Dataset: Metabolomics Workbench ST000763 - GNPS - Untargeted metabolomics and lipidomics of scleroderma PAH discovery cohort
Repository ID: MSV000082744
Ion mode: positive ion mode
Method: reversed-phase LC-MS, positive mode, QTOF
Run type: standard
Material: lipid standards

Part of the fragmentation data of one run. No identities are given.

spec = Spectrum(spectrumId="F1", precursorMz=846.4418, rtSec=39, peaks=[
    (415.2116, 10000),
    (432.2392, 4451),
    (846.4426, 2939),
    (119.0866, 1049),
    (281.1393, 553)
])

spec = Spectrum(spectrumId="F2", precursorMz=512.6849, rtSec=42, peaks=[
    (327.1995, 10000),
    (495.3867, 3141),
    (89.0607, 1757),
    (415.2167, 1678),
    (133.0864, 1266),
    (177.1098, 1122),
    (97.0779, 753),
    (239.1540, 728),
    (100.1078, 687),
    (81.0690, 565),
    (119.0916, 535),
    (283.1783, 396),
    (195.1260, 329)
])

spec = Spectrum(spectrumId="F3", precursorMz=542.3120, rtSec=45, peaks=[
    (542.3141, 10000),
    (100.1148, 1699),
    (443.2104, 841),
    (377.9629, 583),
    (128.1209, 339),
    (377.8997, 194),
    (119.0856, 109)
])

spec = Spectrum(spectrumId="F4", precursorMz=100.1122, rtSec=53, peaks=[
    (55.0576, 10000),
    (83.0873, 8203),
    (100.1143, 7998),
    (53.0423, 374)
])

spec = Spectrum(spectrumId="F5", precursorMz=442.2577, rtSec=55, peaks=[
    (100.1132, 10000),
    (217.9270, 4318),
    (214.8574, 1072),
    (185.0951, 995)
])

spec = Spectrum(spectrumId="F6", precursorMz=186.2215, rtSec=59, peaks=[
    (101.1090, 10000),
    (151.1109, 8893),
    (127.0811, 8155),
    (104.0765, 3690),
    (85.0899, 3337),
    (57.9379, 2752),
    (144.1020, 2171),
    (104.0688, 1845),
    (168.1066, 1172),
    (103.0121, 918)
])

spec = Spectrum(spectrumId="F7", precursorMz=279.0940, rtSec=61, peaks=[
    (149.0227, 10000),
    (158.9976, 7065),
    (279.0909, 6216),
    (98.9757, 4778),
    (159.0330, 3843),
    (201.0462, 3821),
    (205.0858, 2144),
    (219.0572, 2136),
    (219.0924, 1663),
    (219.0186, 1329),
    (121.0278, 988),
    (57.0729, 662)
])

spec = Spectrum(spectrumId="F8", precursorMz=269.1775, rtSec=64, peaks=[
    (98.9850, 10000),
    (100.9890, 8906),
    (157.0489, 2354),
    (213.1138, 2257),
    (156.0540, 828),
    (212.1043, 724),
    (104.9956, 509),
    (80.9703, 447),
    (108.0803, 345)
])

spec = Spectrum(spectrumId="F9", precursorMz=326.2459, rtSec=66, peaks=[
    (267.1703, 10000),
    (98.9858, 9838),
    (59.0627, 8597),
    (155.0489, 4740),
    (211.1077, 3003),
    (60.0678, 2952),
    (60.0843, 1884),
    (242.1676, 1134),
    (265.9594, 793),
    (88.1129, 684),
    (100.1129, 486)
])

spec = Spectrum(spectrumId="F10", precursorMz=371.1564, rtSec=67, peaks=[
    (289.1590, 10000),
    (371.1515, 4133),
    (59.0636, 550)
])

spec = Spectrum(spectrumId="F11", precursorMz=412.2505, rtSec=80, peaks=[
    (412.2461, 10000),
    (100.1140, 8691),
    (83.0879, 871)
])

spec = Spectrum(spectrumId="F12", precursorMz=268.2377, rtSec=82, peaks=[
    (98.9851, 10000),
    (251.1864, 8764),
    (268.2372, 8706),
    (143.1549, 7903),
    (152.1114, 5489),
    (209.1614, 4569),
    (155.0446, 3576),
    (59.0530, 1986),
    (126.0931, 1935),
    (84.0851, 1581),
    (57.0739, 1302),
    (156.0529, 897),
    (80.9746, 775),
    (251.1464, 683)
])
